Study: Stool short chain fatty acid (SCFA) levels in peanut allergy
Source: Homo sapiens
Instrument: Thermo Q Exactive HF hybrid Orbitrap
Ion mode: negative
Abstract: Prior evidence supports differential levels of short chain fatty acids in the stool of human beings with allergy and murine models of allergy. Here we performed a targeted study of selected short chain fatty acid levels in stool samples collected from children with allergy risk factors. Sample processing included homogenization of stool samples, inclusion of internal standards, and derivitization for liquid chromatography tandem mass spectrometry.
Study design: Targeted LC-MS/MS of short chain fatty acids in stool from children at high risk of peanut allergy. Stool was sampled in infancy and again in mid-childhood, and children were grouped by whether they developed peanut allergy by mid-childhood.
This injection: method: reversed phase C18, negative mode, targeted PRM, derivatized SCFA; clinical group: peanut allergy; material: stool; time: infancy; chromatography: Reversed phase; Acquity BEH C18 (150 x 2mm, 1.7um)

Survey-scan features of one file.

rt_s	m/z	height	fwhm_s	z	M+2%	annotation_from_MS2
594	275.1151	4.2e4	3	1	-
595	270.0886	4.0e6	3	1	1
595	333.0843	2.9e5	4	1	-
595	306.0652	2.7e5	3	1	37
595	327.1637	2.4e5	14	-	-
595	338.0761	8.7e4	3	1	-
595	366.9792	8.1e4	4	1	74
595	271.0860	3.8e4	4	-	-
595	371.1535	9.5e4	9	1	7
596	152.9776	7.0e4	18	-	-
600	336.1760	3.6e4	6	1	-
601	229.1443	1.7e5	3	1	-
601	329.1760	3.9e4	3	1	-
602	215.0095	3.6e4	1	-	-
606	484.2206	6.3e4	3	1	-
606	438.2150	4.6e4	3	1	-
606	188.9509	3.3e4	13	-	-
607	443.0961	4.2e4	3	1	-
607	265.1481	2.5e5	19	-	-
608	200.0227	7.9e4	3	1	35
608	305.1185	4.5e4	3	1	-
608	164.0457	8.9e5	3	1	-
608	355.1587	1.5e5	5	-	-
608	210.0516	8.1e4	4	1	-
608	266.1514	3.7e4	17	-	-
610	379.0799	7.0e4	3	1	-
610	484.2206	6.7e4	3	1	-
610	438.2150	4.1e4	3	1	-
611	451.2706	3.9e4	3	1	-
612	325.1660	1.4e5	4	1	-
612	299.1601	3.3e4	14	-	-
614	365.1405	2.9e5	54	-	-
614	299.1599	3.4e4	2	-	-
615	433.1281	6.8e4	45	1	-
615	297.1531	3.0e6	55	1	4	C16H25O3S-
615	366.1440	5.7e4	48	1	-
615	355.1119	4.1e4	49	-	-
616	313.1481	3.0e5	5	1	6
617	338.1917	4.3e4	3	1	-
618	215.0095	3.6e4	5	-	-
618	216.9654	1.4e6	3	1	31
621	355.1951	7.3e4	13	-	-
621	357.1380	5.1e4	14	1	-
622	329.1760	4.7e5	3	1	2
622	397.1635	2.1e5	3	1	-
622	375.1816	1.8e5	3	1	-
622	465.1510	5.6e4	3	1	-
628	243.1601	3.6e4	3	-	-
629	493.2247	6.2e4	3	1	-
630	471.2425	5.8e5	3	1	5
633	325.1483	2.4e5	7	1	5
635	313.1482	1.4e6	4	1	5
635	381.1357	1.5e5	4	1	-
637	298.1564	1.8e5	3	-	-
638	453.2863	4.6e4	3	1	-
639	283.1012	5.0e5	4	-	-
639	351.0886	5.0e4	4	-	-
641	347.0999	1.6e5	3	1	-
641	313.1449	2.6e5	3	1	3
641	311.1326	5.2e4	15	-	-
642	284.1043	1.3e6	3	1	1
642	320.0810	1.1e5	3	1	30
642	164.9562	7.7e4	16	-	-
642	381.1319	7.6e4	3	1	-
642	359.1503	7.3e4	3	1	-
642	309.1710	8.5e4	3	-	-
645	208.0724	5.3e4	3	-	-
646	211.0972	4.3e4	5	1	-
647	250.1197	2.0e5	3	1	-
649	357.1744	6.7e4	6	1	-
649	216.9655	1.2e5	3	-	-
650	199.0760	5.5e4	3	1	-
650	218.9625	4.4e4	3	-	-
651	312.1723	9.4e4	49	-	-
651	369.1207	3.6e4	3	1	-
652	298.1565	1.6e5	13	-	-
653	236.0675	7.8e4	3	1	-
654	193.0864	6.6e4	4	1	-
657	345.1709	9.5e4	3	1	-
657	391.1767	5.1e4	3	1	-
658	265.1423	3.3e4	3	1	-
658	243.1601	1.8e5	3	1	-
658	312.1722	1.0e5	5	-	-
658	299.1600	4.1e4	5	-	-
